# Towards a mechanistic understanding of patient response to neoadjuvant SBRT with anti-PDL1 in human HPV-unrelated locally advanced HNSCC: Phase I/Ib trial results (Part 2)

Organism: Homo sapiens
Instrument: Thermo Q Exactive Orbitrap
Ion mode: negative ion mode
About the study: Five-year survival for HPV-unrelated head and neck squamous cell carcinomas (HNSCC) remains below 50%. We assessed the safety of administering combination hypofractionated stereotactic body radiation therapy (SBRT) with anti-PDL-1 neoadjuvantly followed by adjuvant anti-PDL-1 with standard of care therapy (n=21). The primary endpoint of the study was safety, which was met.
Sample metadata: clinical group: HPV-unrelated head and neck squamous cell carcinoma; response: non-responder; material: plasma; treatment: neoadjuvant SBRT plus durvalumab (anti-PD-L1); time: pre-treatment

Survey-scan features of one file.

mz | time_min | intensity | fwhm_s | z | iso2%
98.043 | 4.15 | 1.7e4 | 22 | - | -
153.066 | 4.15 | 1.6e4 | 22 | - | -
112.050 | 4.15 | 1.4e4 | 21 | - | -
190.061 | 4.15 | 1.4e4 | 13 | - | -
153.041 | 4.15 | 1.0e4 | 11 | - | -
140.985 | 4.16 | 1.7e5 | 28 | - | -
134.972 | 4.16 | 1.2e5 | 16 | - | -
166.061 | 4.16 | 4.6e4 | 18 | - | -
193.072 | 4.16 | 2.9e4 | 16 | - | -
84.019 | 4.16 | 2.9e4 | 17 | - | -
179.056 | 4.16 | 2.6e4 | 18 | - | -
191.056 | 4.16 | 2.2e4 | 13 | - | -
206.897 | 4.16 | 1.7e4 | 10 | - | -
124.058 | 4.16 | 1.6e4 | 23 | - | -
150.961 | 4.16 | 1.4e4 | 9 | - | -
180.972 | 4.16 | 1.3e4 | 11 | - | -
167.056 | 4.16 | 1.3e4 | 16 | - | -
178.962 | 4.16 | 1.2e4 | 15 | - | -
142.061 | 4.16 | 1.2e4 | 23 | - | -
171.076 | 4.16 | 9.5e3 | 15 | - | -
92.013 | 4.16 | 9.4e3 | 18 | - | -
122.974 | 4.16 | 8.4e3 | 15 | - | -
199.133 | 4.16 | 7.7e3 | 4 | - | -
151.050 | 4.16 | 3.7e4 | 22 | - | -
144.922 | 4.16 | 3.5e4 | 14 | - | -
151.061 | 4.16 | 2.6e4 | 14 | - | -
152.938 | 4.16 | 2.6e4 | 17 | - | -
176.046 | 4.16 | 1.7e4 | 19 | - | -
149.034 | 4.16 | 1.6e4 | 19 | - | -
152.082 | 4.16 | 1.4e4 | 24 | - | -
99.055 | 4.16 | 1.3e4 | 14 | - | -
219.088 | 4.16 | 1.3e4 | 21 | - | -
157.011 | 4.16 | 1.3e4 | 14 | - | -
203.056 | 4.16 | 1.3e4 | 16 | - | -
181.072 | 4.16 | 1.2e4 | 17 | - | -
220.083 | 4.16 | 1.2e4 | 5 | - | -
118.968 | 4.16 | 1.1e4 | 16 | - | -
163.966 | 4.16 | 1.1e4 | 9 | - | -
142.948 | 4.16 | 1.0e4 | 8 | - | -
141.984 | 4.16 | 9.9e3 | 11 | - | -
218.068 | 4.16 | 8.2e3 | 8 | - | -
97.028 | 4.19 | 8.2e3 | 4 | - | -
151.014 | 4.19 | 7.4e3 | 3 | - | -
116.042 | 4.20 | 7.2e3 | 9 | - | -
161.034 | 4.20 | 6.4e3 | 6 | - | -
145.061 | 4.21 | 8.5e3 | 42 | - | -
130.956 | 4.23 | 6.2e3 | 6 | - | -
172.997 | 4.24 | 8.4e3 | 4 | - | -
133.013 | 4.24 | 8.3e3 | 2 | - | -
140.070 | 4.24 | 7.4e3 | 27 | - | -
184.072 | 4.24 | 6.5e3 | 3 | - | -
170.081 | 4.24 | 6.3e3 | 8 | - | -
142.995 | 4.24 | 6.2e3 | 6 | - | -
114.988 | 4.24 | 6.1e3 | 4 | - | -
173.056 | 4.25 | 6.3e3 | 5 | - | -
96.976 | 4.27 | 3.1e4 | 4 | - | -
98.011 | 4.27 | 6.4e3 | 7 | - | -
221.067 | 4.28 | 7.7e3 | 3 | - | -
346.055 | 4.28 | 5.7e3 | 4 | - | -
214.939 | 4.28 | 5.3e3 | 4 | - | -
156.943 | 4.29 | 6.5e3 | 9 | - | -
256.865 | 4.29 | 5.6e3 | 6 | - | -
173.008 | 4.30 | 5.8e3 | 4 | - | -
131.045 | 4.30 | 1.0e4 | 13 | - | -
133.013 | 4.30 | 4.9e3 | 4 | - | -
338.988 | 4.31 | 5.3e3 | 5 | - | -
100.014 | 4.32 | 5.4e3 | 2 | - | -
155.035 | 4.32 | 5.2e3 | 3 | - | -
145.014 | 4.33 | 6.3e3 | 18 | - | -
118.941 | 4.33 | 5.1e3 | 10 | - | -
156.997 | 4.34 | 6.1e3 | 9 | - | -
167.070 | 4.34 | 4.6e3 | 5 | - | -
96.976 | 4.35 | 2.7e4 | 6 | - | -
180.859 | 4.35 | 8.5e3 | 29 | - | -
172.141 | 4.35 | 6.2e3 | 3 | - | -
134.046 | 4.35 | 6.0e3 | 8 | - | -
190.072 | 4.35 | 5.3e3 | 4 | - | -
346.055 | 4.35 | 4.9e3 | 4 | - | -
285.989 | 4.36 | 7.0e3 | 8 | - | -
118.028 | 4.36 | 6.6e3 | 17 | - | -
217.853 | 4.36 | 5.9e3 | 11 | - | -
83.012 | 4.36 | 5.1e3 | 14 | - | -
106.048 | 4.37 | 6.3e3 | 15 | - | -
110.974 | 4.38 | 7.1e3 | 28 | - | -
434.724 | 4.38 | 4.5e3 | 4 | - | -
120.895 | 4.41 | 8.9e3 | 16 | - | -
212.849 | 4.41 | 8.0e3 | 2 | - | -
173.008 | 4.41 | 7.4e3 | 4 | - | -
227.830 | 4.41 | 6.6e3 | 37 | - | -
158.046 | 4.41 | 6.4e3 | 6 | - | -
86.006 | 4.41 | 6.2e3 | 12 | - | -
122.974 | 4.41 | 5.8e3 | 7 | - | -
181.072 | 4.41 | 5.5e3 | 11 | - | -
184.072 | 4.41 | 5.0e3 | 5 | - | -
183.066 | 4.42 | 5.9e3 | 20 | - | -
148.014 | 4.42 | 5.0e3 | 6 | - | -
110.071 | 4.42 | 4.5e3 | 3 | - | -
133.059 | 4.42 | 3.9e3 | 8 | - | -
131.035 | 4.43 | 1.9e4 | 8 | - | -
102.063 | 4.43 | 4.7e3 | 9 | - | -
77.013 | 4.43 | 4.4e3 | 3 | - | -
131.045 | 4.43 | 8.6e3 | 3 | - | -
92.963 | 4.45 | 6.6e3 | 38 | - | -
190.061 | 4.45 | 4.7e3 | 4 | - | -
134.023 | 4.45 | 4.4e3 | 5 | - | -
106.003 | 4.46 | 6.8e3 | 11 | - | -
346.056 | 4.46 | 5.1e3 | 2 | - | -
163.050 | 4.46 | 5.1e3 | 10 | - | -
173.056 | 4.48 | 5.3e3 | 9 | - | -
130.094 | 4.48 | 4.6e3 | 5 | - | -
163.025 | 4.49 | 5.6e3 | 12 | - | -
196.072 | 4.49 | 5.6e3 | 3 | - | -
127.995 | 4.49 | 5.2e3 | 9 | - | -
190.887 | 4.49 | 4.9e3 | 5 | - | -
110.969 | 4.49 | 4.9e3 | 9 | - | -
213.149 | 4.49 | 4.8e3 | 7 | - | -
172.061 | 4.49 | 4.7e3 | 8 | - | -
217.072 | 4.49 | 4.6e3 | 7 | - | -
153.054 | 4.49 | 4.2e3 | 3 | - | -
68.994 | 4.49 | 4.2e3 | 4 | - | -
96.976 | 4.50 | 2.6e4 | 5 | - | -
189.041 | 4.50 | 5.5e3 | 13 | - | -
184.915 | 4.50 | 5.0e3 | 7 | - | -
391.021 | 4.50 | 4.8e3 | 5 | - | -
172.105 | 4.51 | 5.0e3 | 5 | - | -
131.045 | 4.54 | 9.7e3 | 6 | - | -
365.003 | 4.54 | 3.9e3 | 3 | - | -
117.019 | 4.56 | 6.6e3 | 8 | - | -
154.935 | 4.56 | 4.4e3 | 5 | - | -
176.057 | 4.56 | 4.3e3 | 5 | - | -
106.003 | 4.57 | 6.7e3 | 8 | - | -
145.024 | 4.57 | 4.8e3 | 2 | - | -
154.086 | 4.57 | 4.4e3 | 4 | - | -
202.902 | 4.57 | 4.3e3 | 5 | - | -
142.061 | 4.57 | 6.0e3 | 4 | - | -
157.024 | 4.57 | 5.2e3 | 4 | - | -
238.833 | 4.58 | 6.9e3 | 8 | - | -
106.048 | 4.58 | 6.6e3 | 4 | - | -
152.034 | 4.58 | 6.4e3 | 25 | - | -
163.025 | 4.58 | 5.7e3 | 15 | - | -
150.001 | 4.58 | 5.4e3 | 8 | - | -
110.071 | 4.58 | 5.4e3 | 5 | - | -
196.894 | 4.58 | 5.2e3 | 7 | - | -
143.035 | 4.59 | 7.1e3 | 15 | - | -
209.067 | 4.59 | 4.5e3 | 11 | - | -
153.091 | 4.60 | 4.1e3 | 7 | - | -
130.058 | 4.61 | 5.5e3 | 16 | - | -
159.939 | 4.61 | 4.8e3 | 4 | - | -
164.082 | 4.61 | 4.8e3 | 6 | - | -
93.020 | 4.61 | 4.6e3 | 7 | - | -
131.045 | 4.62 | 1.0e4 | 7 | - | -
391.021 | 4.62 | 5.1e3 | 6 | - | -
83.043 | 4.62 | 4.7e3 | 3 | - | -
158.081 | 4.62 | 4.0e3 | 4 | - | -
131.035 | 4.62 | 1.9e4 | 9 | - | -
148.039 | 4.62 | 4.5e3 | 5 | - | -
182.988 | 4.62 | 4.4e3 | 6 | - | -
130.094 | 4.63 | 5.2e3 | 5 | - | -
119.946 | 4.63 | 4.8e3 | 10 | - | -
105.029 | 4.63 | 4.8e3 | 4 | - | -
167.070 | 4.63 | 4.6e3 | 6 | - | -
189.041 | 4.65 | 4.1e3 | 5 | - | -
232.979 | 4.66 | 4.8e3 | 4 | - | -
154.013 | 4.67 | 5.1e3 | 9 | - | -
314.827 | 4.67 | 3.9e3 | 8 | - | -
203.056 | 4.67 | 7.4e3 | 20 | - | -
136.897 | 4.67 | 6.4e3 | 8 | - | -
149.054 | 4.67 | 6.1e3 | 6 | - | -
96.031 | 4.67 | 5.3e3 | 16 | - | -
133.014 | 4.67 | 4.9e3 | 22 | - | -
172.105 | 4.67 | 4.9e3 | 4 | - | -
157.024 | 4.67 | 4.9e3 | 7 | - | -
239.077 | 4.67 | 4.7e3 | 5 | - | -
153.041 | 4.68 | 6.5e3 | 11 | - | -
190.061 | 4.68 | 5.2e3 | 5 | - | -
194.988 | 4.68 | 4.6e3 | 4 | - | -
124.954 | 4.68 | 4.1e3 | 3 | - | -
131.035 | 4.69 | 1.5e4 | 6 | - | -
112.022 | 4.69 | 7.0e3 | 4 | - | -
173.056 | 4.69 | 6.6e3 | 7 | - | -
181.072 | 4.69 | 5.4e3 | 9 | - | -
110.071 | 4.69 | 5.4e3 | 20 | - | -
505.987 | 4.69 | 4.8e3 | 11 | - | -
184.072 | 4.69 | 4.8e3 | 4 | - | -
186.077 | 4.69 | 4.6e3 | 8 | - | -
107.037 | 4.69 | 4.5e3 | 8 | - | -
139.075 | 4.69 | 4.5e3 | 8 | - | -
92.013 | 4.69 | 4.3e3 | 6 | - | -
161.937 | 4.69 | 4.1e3 | 3 | - | -
122.974 | 4.70 | 5.7e3 | 12 | - | -
119.945 | 4.70 | 5.5e3 | 6 | - | -
124.002 | 4.70 | 4.6e3 | 4 | - | -
150.001 | 4.70 | 3.8e3 | 5 | - | -
202.072 | 4.71 | 4.9e3 | 13 | - | -
129.988 | 4.71 | 4.8e3 | 14 | - | -
196.072 | 4.72 | 4.8e3 | 5 | - | -
134.023 | 4.72 | 4.2e3 | 7 | - | -
152.034 | 4.73 | 3.7e3 | 3 | - | -
148.039 | 4.75 | 3.8e3 | 5 | - | -
117.019 | 4.76 | 5.2e3 | 4 | - | -
